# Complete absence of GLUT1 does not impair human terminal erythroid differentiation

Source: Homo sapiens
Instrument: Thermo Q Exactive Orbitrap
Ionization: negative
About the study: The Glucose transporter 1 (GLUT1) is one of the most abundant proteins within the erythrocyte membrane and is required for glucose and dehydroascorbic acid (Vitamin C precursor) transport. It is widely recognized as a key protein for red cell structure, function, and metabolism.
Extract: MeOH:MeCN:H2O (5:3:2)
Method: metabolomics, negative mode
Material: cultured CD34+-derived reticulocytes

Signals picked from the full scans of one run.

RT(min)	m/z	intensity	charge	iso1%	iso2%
2.23	363.1846	3.6e4	-	-	-
2.23	515.4492	2.8e4	-	-	-
2.23	345.2830	2.6e4	-	-	-
2.23	611.3290	1.9e4	-	-	-
2.23	473.2200	1.6e4	-	-	-
2.23	294.1792	1.5e4	-	-	-
2.23	597.3677	1.4e4	-	-	-
2.23	101.0592	1.2e4	-	-	-
2.23	281.2121	1.0e4	-	-	-
2.23	327.2723	1.0e4	-	-	-
2.23	469.2290	8.9e3	-	-	-
2.23	779.5161	8.5e3	-	-	-
2.23	724.5277	8.4e3	-	-	-
2.23	169.0336	5.6e4	-	-	-
2.23	73.0098	5.5e4	-	-	-
2.23	211.0454	4.2e4	-	-	-
2.23	118.9609	4.1e4	-	-	-
2.23	379.2159	2.5e4	-	-	-
2.23	427.0681	2.1e4	-	-	-
2.23	75.9887	1.6e4	-	-	-
2.23	455.2478	1.3e4	-	-	-
2.23	285.2069	1.2e4	-	-	-
2.24	313.2383	5.5e4	1	34	-
2.24	847.5493	4.5e4	1	41	-
2.24	771.5177	4.5e4	1	53	-
2.24	873.5647	3.2e4	1	45	-
2.24	513.2371	2.0e4	-	-	-
2.24	427.2186	1.7e4	-	-	-
2.24	285.2432	1.6e4	-	-	-
2.24	833.5177	1.3e4	-	-	-
2.24	431.2177	1.2e4	-	-	-
2.24	595.3216	9.3e3	-	-	-
2.24	145.0312	7.7e3	-	-	-
2.24	116.0339	7.4e3	-	-	-
2.24	467.2317	5.7e4	-	-	-
2.24	557.3483	4.9e4	-	-	-
2.24	620.3437	4.2e4	1	33	-
2.24	593.3249	3.5e4	-	-	-
2.24	797.5353	3.4e4	1	42	-
2.24	283.2277	2.9e4	-	-	-
2.24	526.2933	2.2e4	-	-	-
2.24	249.1856	1.5e4	-	-	-
2.24	738.5395	8.5e3	-	-	-
2.25	405.3038	2.5e4	-	-	-
2.25	669.4008	1.8e4	-	-	-
2.26	585.3431	1.8e4	-	-	-
2.26	528.2728	4.6e4	1	32	-
2.26	591.3900	7.5e3	-	-	-
2.26	241.0626	7.2e3	-	-	-
2.27	555.3324	2.4e4	-	-	-
2.27	311.2590	1.2e4	-	-	-
2.27	257.2120	1.0e4	-	-	-
2.27	750.4070	9.0e3	-	-	-
2.27	688.4140	7.7e3	-	-	-
2.28	773.4849	2.0e4	1	49	-
2.28	211.1696	1.8e4	-	-	-
2.28	241.0386	1.6e4	-	-	-
2.28	829.5768	6.1e3	-	-	-
2.28	823.5494	4.4e4	-	-	-
2.28	295.2276	4.1e4	-	-	-
2.28	475.3209	1.5e4	-	-	-
2.28	573.0909	1.2e4	-	-	-
2.28	265.1806	9.7e3	-	-	-
2.28	860.5418	9.7e3	-	-	-
2.28	227.0560	9.0e3	-	-	-
2.28	371.0657	8.4e3	-	-	-
2.28	663.4874	8.4e3	-	-	-
2.28	429.3330	8.4e3	-	-	-
2.28	600.1096	7.9e3	-	-	-
2.29	347.2615	9.3e3	-	-	-
2.30	575.3141	3.3e4	-	-	-
2.30	755.4374	1.8e4	-	-	-
2.30	587.3585	1.6e4	-	-	-
2.30	677.4490	9.8e3	-	-	-
2.30	216.0126	6.7e3	-	-	-
2.30	118.8982	5.9e3	-	-	-
2.31	602.3336	3.9e4	-	-	-
2.31	249.1856	1.4e4	-	-	-
2.31	242.1757	1.1e4	-	-	-
2.31	197.0135	8.4e3	-	-	-
2.32	505.3750	4.9e4	-	-	-
2.32	785.6700	2.8e4	1	61	-
2.32	264.1603	2.1e4	-	-	-
2.32	611.4018	1.1e4	-	-	-
2.32	535.3505	1.0e4	-	-	-
2.32	159.1015	8.7e3	-	-	-
2.32	485.2712	8.4e3	-	-	-
2.32	145.0313	7.9e3	-	-	-
2.32	90.0261	7.3e3	-	-	-
2.32	344.1734	7.1e3	-	-	-
2.32	301.1659	6.2e4	-	-	-
2.32	451.2904	3.8e4	-	-	-
2.32	471.2626	3.7e4	-	-	-
2.32	387.2932	2.4e4	-	-	-
2.32	824.5482	2.3e4	1	32	-
2.32	361.2778	2.0e4	-	-	-
2.32	769.5021	2.0e4	-	-	-
2.32	347.1714	1.9e4	-	-	-
2.32	405.1225	1.2e4	-	-	-
2.32	554.2882	1.2e4	-	-	-
